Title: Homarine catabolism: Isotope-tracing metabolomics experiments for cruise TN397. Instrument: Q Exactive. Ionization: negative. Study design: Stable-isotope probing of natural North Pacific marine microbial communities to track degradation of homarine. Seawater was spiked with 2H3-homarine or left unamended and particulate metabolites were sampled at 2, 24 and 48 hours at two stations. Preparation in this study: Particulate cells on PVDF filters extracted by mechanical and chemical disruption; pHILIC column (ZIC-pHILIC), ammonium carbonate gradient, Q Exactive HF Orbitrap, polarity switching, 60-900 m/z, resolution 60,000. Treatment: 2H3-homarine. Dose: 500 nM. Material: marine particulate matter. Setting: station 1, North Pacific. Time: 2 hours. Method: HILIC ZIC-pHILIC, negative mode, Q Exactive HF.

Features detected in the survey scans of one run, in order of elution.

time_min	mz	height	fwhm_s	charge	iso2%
9.00	115.0291	4.2e4	14	-	-
9.01	169.8333	6.8e4	15	-	-
9.01	133.0146	6.8e4	11	-	-
9.01	256.2364	5.0e4	33	-	-
9.01	134.8644	4.0e4	53	-	-
9.03	74.9607	5.5e4	33	-	-
9.03	191.0933	4.3e4	20	-	-
9.04	119.0241	9.3e4	18	-	-
9.04	259.9361	6.0e4	13	-	-
9.04	151.0392	5.2e4	25	-	-
9.04	194.9055	5.1e4	25	-	-
9.06	90.0087	2.3e5	34	-	-
9.06	133.0591	8.3e4	30	-	-
9.06	164.0459	5.4e4	10	-	-
9.06	201.0777	5.1e4	10	-	-
9.06	203.0934	4.5e4	5	-	-
9.06	91.0389	3.9e4	6	-	-
9.07	123.0666	6.2e4	11	-	-
9.07	186.0183	5.8e4	13	-	-
9.07	167.8360	5.6e4	11	-	-
9.07	158.0465	4.9e4	14	-	-
9.07	171.1385	4.6e4	17	-	-
9.09	242.1039	5.0e4	29	-	-
9.09	188.0574	4.7e4	16	-	-
9.09	174.8386	4.3e4	23	-	-
9.10	156.0560	5.8e4	12	-	-
9.12	130.9564	2.9e5	42	-	-
9.12	179.0569	5.1e4	17	-	-
9.13	132.9534	1.2e5	33	-	-
9.13	186.0434	5.3e4	12	-	-
9.13	80.0243	5.1e4	20	-	-
9.13	155.0355	4.1e4	9	-	-
9.13	116.0343	3.7e4	12	-	-
9.15	151.0253	3.4e5	13	-	-
9.15	98.0349	5.8e4	31	-	-
9.16	61.0022	8.7e4	9	-	-
9.16	94.0036	5.3e4	11	-	-
9.18	182.9295	1.5e5	18	-	-
9.18	159.9047	1.1e5	21	-	-
9.18	211.9312	5.5e4	11	-	-
9.18	140.8716	5.0e4	11	-	-
9.18	93.0447	4.3e4	10	-	-
9.18	108.9364	3.8e4	5	-	-
9.19	244.0827	1.2e5	16	-	-
9.19	96.9205	6.2e4	27	-	-
9.21	101.0597	1.6e5	39	-	-
9.21	184.9268	7.8e4	15	-	-
9.21	150.0301	4.6e4	33	-	-
9.23	312.9088	6.6e4	16	-	-
9.24	210.9314	4.0e5	33	-	-
9.24	136.8907	2.2e5	58	-	-
9.24	286.9122	1.1e5	20	-	-
9.24	136.8766	8.5e4	28	-	-
9.24	288.9091	5.7e4	18	-	-
9.24	129.0548	3.8e4	54	-	-
9.26	135.8939	8.7e4	40	-	-
9.26	128.9983	4.3e4	15	-	-
9.27	332.9165	4.4e4	21	-	-
9.29	209.9339	1.1e5	29	-	-
9.30	155.0012	1.4e5	48	-	-
9.30	61.0271	8.0e4	20	-	-
9.30	170.9962	6.0e4	35	-	-
9.30	61.0365	4.6e4	15	-	-
9.30	258.9213	4.4e4	21	-	-
9.30	216.0889	4.1e4	9	-	-
9.32	215.0096	4.0e4	8	-	-
9.33	257.9392	2.8e5	20	-	-
9.33	330.9194	1.1e5	21	-	-
9.33	259.9363	6.9e4	24	-	-
9.33	77.9685	3.7e4	18	-	-
9.35	61.0035	7.8e4	16	-	-
9.36	412.1478	3.8e4	8	-	-
9.38	196.0646	1.5e5	80	-	-
9.38	96.9209	7.3e4	18	-	-
9.38	146.0544	4.2e4	8	-	-
9.39	61.0174	4.2e5	6	-	-
9.39	94.9240	3.7e5	93	-	-
9.39	108.0386	5.5e4	6	-	-
9.46	183.9511	4.1e4	66	-	-
9.47	232.9246	4.9e4	44	-	-
9.52	111.0553	1.0e5	8	-	-
9.52	200.0938	5.1e4	11	-	-
9.52	216.0890	4.6e4	15	-	-
9.52	171.1383	4.2e4	12	-	-
9.53	93.0083	2.6e5	16	-	-
9.53	66.0085	2.2e5	8	-	-
9.53	198.0782	9.5e4	15	-	-
9.53	135.0555	6.6e4	6	-	-
9.53	214.0808	6.3e4	10	-	-
9.53	188.0927	5.7e4	25	-	-
9.53	158.0465	5.2e4	22	-	-
9.53	133.8862	5.2e4	32	-	-
9.53	84.0273	4.9e4	15	-	-
9.53	225.0890	4.6e4	6	-	-
9.53	156.0560	4.6e4	7	-	-
9.53	160.0276	4.5e4	26	-	-
9.53	135.0303	4.3e4	18	-	-
9.53	94.0036	4.0e4	10	-	-
9.53	148.0620	3.7e4	13	-	-
9.56	61.0270	5.3e4	18	-	-
9.59	99.0189	1.2e5	30	-	-
9.59	61.0035	8.0e4	28	-	-
9.59	195.0439	4.9e4	7	-	-
9.59	127.0503	3.8e4	19	-	-
9.61	139.0504	3.9e4	18	-	-
9.62	61.0174	1.6e5	6	-	-
9.62	61.9982	6.3e4	21	-	-
9.62	95.9750	4.0e4	20	-	-
9.67	96.9209	6.2e4	7	-	-
9.69	123.9482	4.0e4	11	-	-
9.70	480.9093	5.9e4	34	-	-
9.72	66.0085	1.9e5	12	-	-
9.72	147.0668	1.6e5	25	-	-
9.72	111.0554	1.2e5	13	-	-
9.72	94.0035	6.1e4	6	-	-
9.72	190.0729	5.5e4	13	-	-
9.72	160.0621	5.2e4	24	-	-
9.72	166.0616	4.7e4	17	-	-
9.73	91.0210	1.1e5	26	-	-
9.73	201.0777	4.0e4	32	-	-
9.76	134.8937	4.3e5	41	-	-
9.76	248.0534	2.1e5	117	-	-
9.76	247.0608	5.5e4	72	-	-
9.78	61.0166	2.5e5	6	-	-
9.78	132.8669	7.1e4	18	-	-
9.79	61.0175	2.1e5	7	-	-
9.79	94.9560	5.7e4	60	-	-
9.83	143.1069	8.1e4	29	-	-
9.84	96.9209	6.6e4	15	-	-
9.89	183.0670	4.5e4	30	-	-
9.92	187.0972	7.6e4	8	-	-
9.92	61.0039	4.8e4	17	-	-
9.92	108.9187	4.6e4	17	-	-
9.93	244.0828	1.6e5	12	-	-
9.93	99.9691	7.5e4	66	-	-
9.95	92.9588	1.2e5	80	-	-
9.95	151.0617	4.1e4	26	-	-
10.01	120.0557	2.8e5	48	1	-
10.01	90.0087	1.7e5	32	-	-
10.01	142.0402	4.9e4	44	-	-
10.01	225.0892	4.6e4	24	-	-
10.04	115.0292	4.3e4	19	-	-
10.06	291.0669	6.1e4	14	-	-
10.06	164.0459	4.1e4	66	-	-
10.07	289.0700	1.5e5	13	-	-
10.07	99.0188	1.0e5	8	-	-
10.07	96.9210	7.0e4	14	-	-
10.09	105.0182	5.0e4	11	-	-
10.10	61.0166	2.7e5	13	-	-
10.10	97.0184	4.2e4	26	-	-
10.12	96.9858	3.7e4	28	-	-
10.13	99.0188	9.1e4	7	-	-
10.24	480.9092	5.5e4	25	-	-
10.27	122.0350	2.2e5	29	-	-
10.27	99.0188	1.2e5	11	-	-
10.27	172.0277	1.1e5	8	-	-
10.27	80.0243	1.0e5	9	-	-
10.27	104.0243	7.7e4	7	-	-
10.27	96.9205	6.7e4	17	-	-
10.27	116.0010	5.0e4	15	-	-
10.27	131.0008	4.6e4	58	-	-
10.27	174.0248	4.4e4	11	-	-
10.27	156.0407	4.3e4	5	-	-
10.27	160.0275	3.8e4	13	-	-
10.29	110.9250	3.7e5	44	-	-
10.29	91.9656	7.4e4	17	-	-
10.30	123.9483	1.5e5	24	-	-
10.33	156.0560	4.5e4	44	-	-
10.35	250.0489	6.6e4	60	-	-
10.41	154.0171	9.2e4	15	-	-
10.43	61.0166	2.1e5	12	-	-
10.44	112.9845	6.0e4	36	-	-
10.44	97.0184	4.7e4	10	-	-
10.46	99.0188	8.7e4	17	-	-
10.46	327.1202	4.0e4	13	-	-
10.48	66.0085	1.3e5	9	-	-
10.51	123.9483	2.0e5	10	-	-
10.52	129.8920	1.4e5	84	-	-
10.54	110.9250	4.2e5	11	-	-
10.56	513.9963	4.8e4	23	-	-
10.57	167.0204	3.7e5	12	-	-
10.60	162.0778	3.9e4	19	-	-
10.62	836.0104	5.0e4	16	-	-
10.62	434.4910	4.0e4	27	-	-
10.63	407.9893	1.3e5	20	-	-
10.63	245.0433	1.1e5	11	-	-
10.65	131.8890	1.5e5	96	-	-
10.65	838.0066	7.6e4	16	-	-
10.65	596.4965	6.4e4	23	-	-
10.65	381.4879	5.6e4	21	-	-
10.65	598.4939	5.1e4	14	-	-
10.65	498.9913	4.8e4	17	-	-
10.65	836.6763	3.8e4	12	-	-
10.66	163.0797	1.1e5	9	-	-
10.66	466.9839	6.7e4	20	-	-
10.68	135.0289	1.7e5	10	-	-
10.68	354.9862	1.7e5	26	-	-
10.68	160.0610	5.3e4	9	-	-
10.70	110.9158	7.0e4	30	-	-
10.70	516.9918	5.3e4	21	-	-
